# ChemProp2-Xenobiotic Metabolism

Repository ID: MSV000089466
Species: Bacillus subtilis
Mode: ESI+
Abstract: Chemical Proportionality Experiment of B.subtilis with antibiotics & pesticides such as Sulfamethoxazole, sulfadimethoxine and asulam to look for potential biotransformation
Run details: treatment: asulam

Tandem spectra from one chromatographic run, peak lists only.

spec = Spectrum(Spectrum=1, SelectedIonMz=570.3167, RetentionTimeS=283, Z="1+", ms2={74.097: 79, 96.079: 13, 116.072: 4, 132.055: 100, 134.052: 26, 147.187: 4, 183.161: 8, 205.144: 10, 241.121: 7, 243.115: 5, 289.817: 4, 303.328: 6, 450.000: 4, 547.641: 4})

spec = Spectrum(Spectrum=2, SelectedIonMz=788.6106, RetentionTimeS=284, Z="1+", ms2={57.071: 16, 59.050: 22, 74.097: 100, 81.083: 4, 117.091: 7, 132.055: 14, 183.163: 11, 185.160: 5, 303.342: 10})

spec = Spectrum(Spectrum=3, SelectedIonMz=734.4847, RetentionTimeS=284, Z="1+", ms2={57.034: 2, 59.050: 23, 60.053: 3, 74.097: 100, 75.100: 3, 117.092: 5, 147.186: 13, 183.162: 51, 184.166: 3, 185.159: 49, 294.224: 3, 403.290: 3, 405.287: 2})

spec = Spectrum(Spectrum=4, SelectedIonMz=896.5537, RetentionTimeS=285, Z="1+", ms2={74.097: 100, 147.186: 21, 183.162: 98, 184.166: 4, 185.160: 53, 294.224: 12, 401.295: 5, 403.291: 23, 405.287: 15, 751.321: 4, 791.102: 4, 879.966: 4})

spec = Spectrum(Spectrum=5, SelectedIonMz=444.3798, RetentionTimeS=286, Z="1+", ms2={57.071: 14, 74.097: 100, 80.948: 3, 86.097: 56, 159.092: 4, 212.201: 12, 240.196: 10, 316.183: 5})

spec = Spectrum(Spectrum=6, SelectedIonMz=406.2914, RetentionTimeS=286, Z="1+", ms2={70.066: 6, 72.081: 8, 74.097: 100, 75.100: 24})

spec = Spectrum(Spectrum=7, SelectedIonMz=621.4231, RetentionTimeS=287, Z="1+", ms2={74.097: 100, 147.186: 10, 183.162: 51, 185.159: 12})

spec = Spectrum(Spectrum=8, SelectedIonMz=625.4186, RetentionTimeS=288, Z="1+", ms2={59.050: 3, 74.097: 100, 75.100: 3, 147.186: 8, 183.163: 24, 184.166: 3, 185.159: 36, 220.994: 4})

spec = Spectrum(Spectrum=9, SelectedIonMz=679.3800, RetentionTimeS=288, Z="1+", ms2={74.097: 59, 96.079: 5, 132.055: 100, 134.052: 20, 183.163: 24, 185.159: 6, 205.145: 14, 217.836: 4, 217.862: 15, 241.121: 14, 243.119: 5, 303.333: 4, 350.187: 9, 352.183: 7})

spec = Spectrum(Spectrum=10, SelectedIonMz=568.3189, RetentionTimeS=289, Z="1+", ms2={57.071: 5, 74.097: 75, 96.079: 8, 132.055: 100, 183.163: 11, 205.145: 9, 241.121: 8, 554.982: 5, 557.384: 5})

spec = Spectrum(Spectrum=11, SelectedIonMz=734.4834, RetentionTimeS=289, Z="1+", ms2={74.097: 100, 75.100: 3, 147.186: 12, 183.162: 46, 184.165: 3, 185.159: 42, 186.163: 2, 294.225: 3})

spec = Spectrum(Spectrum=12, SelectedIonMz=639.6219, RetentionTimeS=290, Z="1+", ms2={57.071: 23, 70.066: 3, 71.086: 20, 74.097: 3, 85.102: 11, 88.076: 4, 113.076: 3, 114.072: 32, 298.311: 11, 323.312: 6, 324.307: 100, 324.352: 3, 639.620: 16})

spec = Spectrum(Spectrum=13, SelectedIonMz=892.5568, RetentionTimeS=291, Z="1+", ms2={74.097: 79, 147.185: 15, 183.162: 100, 185.159: 17, 292.228: 10, 303.342: 3, 401.294: 29, 403.290: 16, 513.350: 2, 719.864: 3})

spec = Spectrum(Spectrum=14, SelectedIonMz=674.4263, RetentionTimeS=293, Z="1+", ms2={59.050: 4, 74.097: 100, 80.948: 5, 82.916: 4, 147.186: 12, 183.162: 83, 185.159: 16, 292.230: 4, 392.357: 4, 393.232: 4})

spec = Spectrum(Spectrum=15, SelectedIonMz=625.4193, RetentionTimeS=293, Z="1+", ms2={74.097: 100, 147.186: 10, 183.163: 30, 185.159: 42})

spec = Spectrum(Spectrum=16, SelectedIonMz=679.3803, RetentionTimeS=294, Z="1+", ms2={59.050: 3, 74.097: 68, 96.079: 10, 132.055: 100, 134.053: 15, 147.185: 3, 183.162: 17, 185.159: 4, 205.144: 17, 220.166: 8, 241.122: 11, 243.118: 8, 350.185: 8, 352.183: 7})

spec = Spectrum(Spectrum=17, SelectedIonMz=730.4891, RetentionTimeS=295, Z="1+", ms2={74.097: 100, 147.186: 14, 183.162: 82, 185.160: 16, 292.228: 4, 401.294: 2, 403.291: 2})

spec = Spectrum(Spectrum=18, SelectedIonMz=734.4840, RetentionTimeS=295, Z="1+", ms2={74.097: 100, 75.100: 2, 147.186: 12, 183.162: 52, 184.165: 4, 185.159: 53, 222.761: 3, 294.224: 5, 405.288: 2})

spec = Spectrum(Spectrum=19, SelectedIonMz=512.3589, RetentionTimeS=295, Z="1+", ms2={59.050: 3, 72.931: 2, 74.097: 100, 147.186: 6, 183.162: 24, 185.160: 6, 209.035: 2, 217.915: 5, 217.941: 10, 303.336: 4})

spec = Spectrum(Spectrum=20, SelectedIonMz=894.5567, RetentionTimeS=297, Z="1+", ms2={74.097: 87, 75.101: 4, 147.186: 15, 183.162: 100, 185.159: 28, 292.230: 11, 294.226: 5, 315.663: 4, 359.355: 4, 401.294: 15, 402.487: 4, 403.292: 25, 469.544: 4, 820.244: 4})

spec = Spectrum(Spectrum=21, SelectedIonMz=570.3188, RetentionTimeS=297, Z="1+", ms2={74.097: 84, 96.079: 15, 121.995: 3, 132.055: 100, 134.053: 23, 139.093: 4, 155.146: 4, 183.163: 10, 205.144: 7, 219.946: 13, 241.122: 6})

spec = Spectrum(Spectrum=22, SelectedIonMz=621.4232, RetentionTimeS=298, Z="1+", ms2={74.097: 100, 147.186: 9, 183.162: 49, 185.160: 12})

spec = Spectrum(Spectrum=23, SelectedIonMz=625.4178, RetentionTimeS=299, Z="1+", ms2={74.097: 100, 75.100: 4, 147.186: 11, 183.163: 27, 184.165: 3, 185.160: 35, 303.317: 3})

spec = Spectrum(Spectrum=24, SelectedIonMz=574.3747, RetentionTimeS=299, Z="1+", ms2={57.071: 12, 59.050: 3, 74.097: 100, 75.950: 2, 101.060: 4, 132.055: 8, 133.100: 4, 134.052: 11, 301.212: 3, 303.318: 3, 525.521: 3})

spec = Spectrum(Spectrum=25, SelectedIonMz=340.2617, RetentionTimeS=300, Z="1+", ms2={57.071: 13, 74.097: 100, 98.985: 42, 155.047: 9, 211.110: 4})

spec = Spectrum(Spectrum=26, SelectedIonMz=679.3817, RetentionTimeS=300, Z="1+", ms2={74.097: 65, 96.079: 8, 132.055: 100, 134.052: 23, 147.185: 6, 183.163: 20, 205.145: 17, 220.153: 7, 220.178: 7, 241.120: 11, 243.118: 5, 303.335: 4, 350.186: 8, 352.184: 6})

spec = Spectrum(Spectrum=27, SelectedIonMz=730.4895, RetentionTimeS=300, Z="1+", ms2={74.097: 100, 147.186: 12, 183.162: 86, 185.159: 18, 292.229: 3})

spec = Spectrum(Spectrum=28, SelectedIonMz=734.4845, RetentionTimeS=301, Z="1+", ms2={74.097: 100, 75.100: 3, 147.186: 12, 183.163: 47, 184.166: 2, 185.160: 48, 294.227: 4})

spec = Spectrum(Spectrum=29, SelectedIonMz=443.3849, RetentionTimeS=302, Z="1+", ms2={57.071: 12, 72.082: 17, 72.938: 4, 74.097: 100, 113.964: 8, 118.086: 5, 131.975: 8, 300.195: 4, 303.323: 7, 324.291: 7, 327.128: 4})

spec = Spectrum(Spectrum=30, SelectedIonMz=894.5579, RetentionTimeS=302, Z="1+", ms2={70.924: 3, 74.097: 100, 147.186: 14, 183.163: 80, 185.159: 29, 206.046: 3, 271.075: 3, 292.228: 6, 294.224: 5, 401.292: 13, 403.290: 19, 444.184: 3})
